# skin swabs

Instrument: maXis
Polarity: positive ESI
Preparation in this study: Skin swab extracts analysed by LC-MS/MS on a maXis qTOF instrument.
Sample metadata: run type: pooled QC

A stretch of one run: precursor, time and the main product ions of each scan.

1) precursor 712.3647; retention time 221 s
strong (>30%): 193.050 712.373
medium (5-30%): 237.076 587.611 637.729 695.354 696.357 709.492 709.906 710.473

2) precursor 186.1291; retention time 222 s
strong (>30%): 145.105 163.113
medium (5-30%): 99.061 100.066 117.977 125.996 127.094 145.926 165.111 181.128

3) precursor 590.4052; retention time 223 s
strong (>30%): 573.387 590.404
medium (5-30%): 89.060 133.091 212.035 228.119 235.157 377.930 570.377 572.800

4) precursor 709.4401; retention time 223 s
strong (>30%): 87.041 133.093 171.078 177.116 193.046 241.141 280.153 409.906 421.192 469.005

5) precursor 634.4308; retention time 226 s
strong (>30%): 133.073 158.937 440.785 501.266 618.419 632.036 632.411 634.428
medium (5-30%): 188.139 452.242

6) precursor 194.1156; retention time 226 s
strong (>30%): 133.971 163.041 194.115
medium (5-30%): 164.982

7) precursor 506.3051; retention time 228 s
strong (>30%): 102.068 103.040 133.086 177.111
medium (5-30%): 89.059 131.071 175.100 220.136 221.138 503.695

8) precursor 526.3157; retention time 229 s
strong (>30%): 89.060 133.085 177.113
medium (5-30%): 103.070 155.103 212.136 243.152 265.165 267.210 397.251

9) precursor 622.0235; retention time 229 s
strong (>30%): 622.028
medium (5-30%): 175.124 210.120 228.120 229.956 251.112 269.943 274.933 477.987 540.007

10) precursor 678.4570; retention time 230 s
strong (>30%): 678.461
medium (5-30%): 207.099 217.083 400.216 419.176 492.288 577.866 657.244 661.434 676.430

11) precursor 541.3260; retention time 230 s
strong (>30%): 89.060 133.087 177.114
medium (5-30%): 96.052 277.975 307.120 356.883 480.471 492.898 538.310

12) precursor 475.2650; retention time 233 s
strong (>30%): 124.079 133.090 142.938 193.046 325.133 355.053 356.200 430.497 466.756 475.268

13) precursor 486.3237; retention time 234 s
strong (>30%): 89.057 152.058 173.105 177.116 193.046 193.073 203.142 237.079 283.239 470.311

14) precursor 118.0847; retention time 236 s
strong (>30%): 118.086
medium (5-30%): 116.975 118.120

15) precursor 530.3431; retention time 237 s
strong (>30%): 80.054 89.055 101.057 133.088 133.110 177.110 193.052 228.123 468.248 513.326

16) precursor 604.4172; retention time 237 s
strong (>30%): 89.061 604.424
medium (5-30%): 117.054 133.082 221.138 307.238 401.053 503.189 542.256 558.112

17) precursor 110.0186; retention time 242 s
strong (>30%): 99.016 110.020
medium (5-30%): 89.997

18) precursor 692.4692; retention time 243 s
strong (>30%): 133.083 147.099 184.047 221.136 277.200 335.196 354.910 363.198 439.237 538.372

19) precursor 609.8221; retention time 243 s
strong (>30%): 89.056 133.087 175.040 193.048 306.133 353.221 460.725 545.281 570.910 601.812

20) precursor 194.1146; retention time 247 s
strong (>30%): 194.117
medium (5-30%): 135.043
weak (<5%): 140.903

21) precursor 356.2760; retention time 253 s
strong (>30%): 101.062 161.058 228.122 326.930 338.202 338.287 346.947 354.239 354.273

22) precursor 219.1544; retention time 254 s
strong (>30%): 127.110 201.149
medium (5-30%): 109.100 128.112 164.072 191.220 202.148

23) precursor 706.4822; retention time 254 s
strong (>30%): 241.148 706.488
medium (5-30%): 117.096 238.074 337.204 428.138 484.944 506.186 599.160 606.226

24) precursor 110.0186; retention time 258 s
strong (>30%): 87.005 90.007 99.012
medium (5-30%): 90.069 90.902

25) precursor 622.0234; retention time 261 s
strong (>30%): 622.029
medium (5-30%): 89.062 162.070 247.991 281.101 283.179 289.946 413.982 416.219 533.343

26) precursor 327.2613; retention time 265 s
strong (>30%): 327.263
medium (5-30%): 127.068 167.081 183.012 238.816 284.240 311.207
weak (<5%): 280.240 283.249 286.285

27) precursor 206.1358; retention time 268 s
strong (>30%): 76.078 102.053 161.132 162.010 170.149

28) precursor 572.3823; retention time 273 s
strong (>30%): 367.256
medium (5-30%): 102.069 110.036 138.096 146.093 177.118 193.050 228.122 368.256 545.253

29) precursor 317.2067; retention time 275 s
strong (>30%): 271.208 317.209
medium (5-30%): 85.100 121.067 152.067 155.084 163.111 175.112 215.146 272.206

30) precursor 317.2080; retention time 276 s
strong (>30%): 187.119 189.132 213.162 215.143 243.167 250.143 271.206 275.337 297.149 299.194

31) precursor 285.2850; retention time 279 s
strong (>30%): 240.232 285.289
medium (5-30%): 167.010 167.139 241.238 267.058 269.114
weak (<5%): 130.094 243.106 251.073

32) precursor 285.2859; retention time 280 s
strong (>30%): 240.231
medium (5-30%): 85.104 225.157 228.119 241.232 242.225 267.273
weak (<5%): 178.999 251.177 269.182

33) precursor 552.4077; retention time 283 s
strong (>30%): 552.414
medium (5-30%): 124.082 162.115 193.046 270.244 309.111 322.185 508.381 510.235 533.297

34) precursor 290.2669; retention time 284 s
strong (>30%): 122.081 161.024 229.158 242.246 245.189 271.168 273.188 275.259 288.287

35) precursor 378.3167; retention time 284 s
strong (>30%): 378.322
medium (5-30%): 191.138 241.046 259.116 286.274 292.166 356.186 360.313 361.212 376.351

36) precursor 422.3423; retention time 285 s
strong (>30%): 422.346
medium (5-30%): 286.275 330.298 374.330
weak (<5%): 145.098 176.128 248.114 250.171 271.260 357.215

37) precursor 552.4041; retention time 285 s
strong (>30%): 228.131 235.182 302.208 363.165 519.511 537.382 552.409
medium (5-30%): 179.108 244.083 402.235

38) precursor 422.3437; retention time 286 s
strong (>30%): 422.349
medium (5-30%): 234.166 258.985 272.259 286.275 330.310 334.351 342.301 361.346 400.186

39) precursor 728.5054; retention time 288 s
strong (>30%): 176.079 177.112 228.123 270.245 276.180 391.091 442.505 652.619 695.378 709.432

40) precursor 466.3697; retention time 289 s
strong (>30%): 466.371
medium (5-30%): 229.145 254.213 264.097 272.251 286.275 367.257 374.324 375.204 463.803

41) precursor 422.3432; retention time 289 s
strong (>30%): 255.098 257.197 319.120 335.187 343.223 364.217 387.189 393.202 404.258 420.253

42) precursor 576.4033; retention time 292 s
strong (>30%): 287.147 399.301 408.222 409.219 576.410
medium (5-30%): 400.302 444.337 488.377 574.378 574.865

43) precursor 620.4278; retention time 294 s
strong (>30%): 444.327 452.246 620.437
medium (5-30%): 188.102 193.047 228.122 331.162 332.168 355.200 451.274

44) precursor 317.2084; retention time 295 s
strong (>30%): 271.204 317.210
medium (5-30%): 95.084 147.118 171.115 173.136 183.109 243.211 273.227 299.204

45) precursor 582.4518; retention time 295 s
strong (>30%): 582.454
medium (5-30%): 89.059 133.086 161.114 173.088 175.043 389.340 432.372 562.100 579.384

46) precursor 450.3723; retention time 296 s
strong (>30%): 450.378
medium (5-30%): 212.236
weak (<5%): 183.170 194.118 210.067 213.240 254.250 256.257 291.115 317.180

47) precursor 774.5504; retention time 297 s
strong (>30%): 774.555
medium (5-30%): 506.402
weak (<5%): 226.252 309.200 418.362 462.373 507.400 723.241 732.906 760.227

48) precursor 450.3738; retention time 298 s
strong (>30%): 450.380
medium (5-30%): 133.101 212.233 213.245 255.165 297.143 326.177 355.171 391.290 433.184

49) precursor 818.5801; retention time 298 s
strong (>30%): 818.586
medium (5-30%): 228.118 264.183 460.223 462.387 506.397
weak (<5%): 228.065 352.847 507.412 683.355

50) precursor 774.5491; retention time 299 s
strong (>30%): 774.553
medium (5-30%): 110.077 177.113 205.146 206.141 236.238 374.718 462.386 498.703 572.706

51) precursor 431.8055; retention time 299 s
strong (>30%): 169.085 228.120 407.325
medium (5-30%): 102.066 133.087 204.964 290.729 350.228 359.048 371.223

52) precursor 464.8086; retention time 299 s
strong (>30%): 464.809
medium (5-30%): 89.061 162.124 184.948 230.247 263.164 313.254 315.135 423.035 453.816

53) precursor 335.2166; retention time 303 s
strong (>30%): 201.163 271.204 317.211 318.218
medium (5-30%): 243.211 247.161 272.206 301.214 313.046 333.203

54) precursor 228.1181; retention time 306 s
strong (>30%): 228.120
medium (5-30%): 89.059 115.961 165.093 167.166 212.234
weak (<5%): 164.137

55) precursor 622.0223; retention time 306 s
strong (>30%): 168.054 184.971 193.044 228.119 247.932 332.940 394.240 540.007 558.021 605.128

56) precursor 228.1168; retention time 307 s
strong (>30%): 83.081 163.944 186.964 210.807 211.163

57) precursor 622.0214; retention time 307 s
strong (>30%): 622.030
medium (5-30%): 264.175 371.967 410.787 462.820 475.192 477.996 540.009 601.355 619.825

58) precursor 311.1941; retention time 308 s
strong (>30%): 98.982 99.117 113.127 143.012 242.967 270.968
medium (5-30%): 177.116 228.896 251.122 292.188

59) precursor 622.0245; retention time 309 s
strong (>30%): 622.027
medium (5-30%): 142.937 177.108 223.124 227.771 229.927 290.942 301.203 325.130 558.001

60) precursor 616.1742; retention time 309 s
strong (>30%): 125.022 275.133 339.150 381.161 430.132 498.164 557.163 614.183
medium (5-30%): 149.024 432.164

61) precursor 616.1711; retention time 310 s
strong (>30%): 140.075 221.131 267.197 482.123 483.128 498.141 557.158 578.293 607.263
medium (5-30%): 558.157

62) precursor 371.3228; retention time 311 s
strong (>30%): 268.263
medium (5-30%): 269.266 371.327

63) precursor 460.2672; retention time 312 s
strong (>30%): 119.086 415.213 460.267
medium (5-30%): 135.080 268.264 281.132 295.128 296.112 360.216 416.213

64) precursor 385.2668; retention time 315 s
strong (>30%): 185.091 203.105
medium (5-30%): 175.107 184.875 198.859 385.271
weak (<5%): 126.076 127.082 187.092 256.109

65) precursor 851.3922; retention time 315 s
strong (>30%): 437.195 808.000
medium (5-30%): 287.092 397.276 420.969 438.192 490.718 560.786 675.918 744.781

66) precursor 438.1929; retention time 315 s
strong (>30%): 187.153 199.129 221.086 270.242 315.202 328.289 438.197
medium (5-30%): 213.130 339.191 417.281

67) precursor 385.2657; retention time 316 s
strong (>30%): 175.109 185.093 186.094 203.100
medium (5-30%): 204.101 218.182 324.278 341.064 343.239 383.293

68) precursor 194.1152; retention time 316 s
strong (>30%): 167.068

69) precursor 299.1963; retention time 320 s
strong (>30%): 171.123 173.130 211.152 212.151 253.198
medium (5-30%): 95.088 155.084 159.117 197.132 213.163

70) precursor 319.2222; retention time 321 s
strong (>30%): 273.223
medium (5-30%): 76.077 181.119 231.209 255.209 273.151 273.189 274.225 301.220 317.211

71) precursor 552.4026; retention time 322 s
strong (>30%): 314.269 315.260 358.294 359.294 402.324 403.329 446.345 490.384
medium (5-30%): 118.090 271.303

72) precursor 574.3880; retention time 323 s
strong (>30%): 574.396
medium (5-30%): 117.090 133.086 216.136 244.083 402.325 470.149 524.796
weak (<5%): 218.108 357.146

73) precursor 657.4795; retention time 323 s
strong (>30%): 402.323 446.354 534.397 640.462 641.476
medium (5-30%): 314.266 358.298 403.337 491.382 616.166

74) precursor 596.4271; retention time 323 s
strong (>30%): 342.150 358.293 402.319 403.325 446.353 594.566 596.434
medium (5-30%): 228.125 314.269 454.229

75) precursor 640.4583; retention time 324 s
strong (>30%): 177.111 359.219 402.318 403.325 458.308 490.384 534.409
medium (5-30%): 293.057 412.219 446.345

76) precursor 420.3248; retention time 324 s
strong (>30%): 226.216
medium (5-30%): 227.221
weak (<5%): 121.102 228.115 293.192 300.703 376.273 377.315 381.173 397.250

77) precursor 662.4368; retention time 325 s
strong (>30%): 662.437
medium (5-30%): 177.114 206.131 256.032 400.215 476.734 597.084 640.335 654.308 660.393

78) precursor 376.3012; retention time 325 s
strong (>30%): 226.214 376.307
medium (5-30%): 136.921 173.078 195.954 312.001 320.095 320.221 357.249 369.202

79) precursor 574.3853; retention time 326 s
strong (>30%): 311.131 574.388
medium (5-30%): 228.124 265.183 289.150 312.148 369.200 378.210 492.998 571.316

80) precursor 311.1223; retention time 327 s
strong (>30%): 311.124
medium (5-30%): 142.938 182.878 197.117 203.093 238.165 268.269 295.226 309.146 309.193

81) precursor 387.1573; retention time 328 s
strong (>30%): 136.924 341.132
medium (5-30%): 98.981 154.934 172.941 305.111 343.138 359.148 364.143 382.163

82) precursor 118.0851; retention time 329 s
strong (>30%): 118.086
medium (5-30%): 118.456 118.557
weak (<5%): 118.137

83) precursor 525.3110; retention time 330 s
strong (>30%): 174.136 244.182 247.094 277.915 281.072 360.848 523.295 525.312
medium (5-30%): 83.085 228.960

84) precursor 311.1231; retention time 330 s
strong (>30%): 311.123
medium (5-30%): 142.934 147.078 227.103 263.098 268.246 290.103 293.203 295.167 309.174

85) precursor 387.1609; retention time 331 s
strong (>30%): 341.128
medium (5-30%): 100.112 125.009 155.116 190.951 305.116 306.110 364.147 377.153 385.127

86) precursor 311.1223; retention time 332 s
strong (>30%): 97.097 109.063 143.008 246.138 276.148 287.094 290.163 291.094 293.216 293.254

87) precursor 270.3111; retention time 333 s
strong (>30%): 270.313
medium (5-30%): 80.947 131.084 202.994 220.026 251.201 254.109
weak (<5%): 256.820

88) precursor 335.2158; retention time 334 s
strong (>30%): 335.220
medium (5-30%): 119.084 186.140 205.118 253.189 259.173 271.206 289.215 300.200 317.213

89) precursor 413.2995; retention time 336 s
strong (>30%): 119.082 219.173 349.285 351.113 356.905 362.230 391.100 395.280 396.306 413.300

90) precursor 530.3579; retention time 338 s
strong (>30%): 530.363
medium (5-30%): 121.092 133.085 257.236 404.134 469.231 480.215 509.299 511.386 528.789

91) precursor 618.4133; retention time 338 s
strong (>30%): 618.420
medium (5-30%): 88.039 216.119 293.214 303.082 346.228 550.805 557.161 615.774 616.373

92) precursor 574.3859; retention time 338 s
strong (>30%): 574.390
medium (5-30%): 147.101 188.962 254.142 369.175 369.201 381.210 382.263 525.298 572.453

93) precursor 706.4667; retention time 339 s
strong (>30%): 706.467
medium (5-30%): 248.163 284.125 329.167 367.186 432.121 537.259 625.150 627.351 685.533

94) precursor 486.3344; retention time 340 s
strong (>30%): 133.087 139.113 145.026 195.115 359.094 486.337
medium (5-30%): 187.110 230.077 353.220 450.284

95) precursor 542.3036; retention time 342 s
strong (>30%): 228.121
medium (5-30%): 146.097 147.100 193.047 225.125 257.228 319.206 327.193 359.220 522.154

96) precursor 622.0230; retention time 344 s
strong (>30%): 622.029
medium (5-30%): 215.127 267.236 297.206 321.143 325.205 346.239 473.160 540.320 606.367

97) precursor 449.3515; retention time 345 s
strong (>30%): 275.196 336.651 406.351
medium (5-30%): 238.165 266.171 285.194 394.284 407.064 409.241 447.168

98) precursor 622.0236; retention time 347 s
strong (>30%): 622.031
medium (5-30%): 147.100 237.169 320.993 336.960 393.981 414.962 423.317 454.306 463.204

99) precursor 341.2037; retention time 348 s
strong (>30%): 258.054 262.273 281.209 283.113 301.216 303.858 311.208 323.191 329.249 339.199

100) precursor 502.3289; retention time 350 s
strong (>30%): 228.123
medium (5-30%): 133.090 177.115 189.159 219.173 226.108 295.208 407.336 424.363 428.405
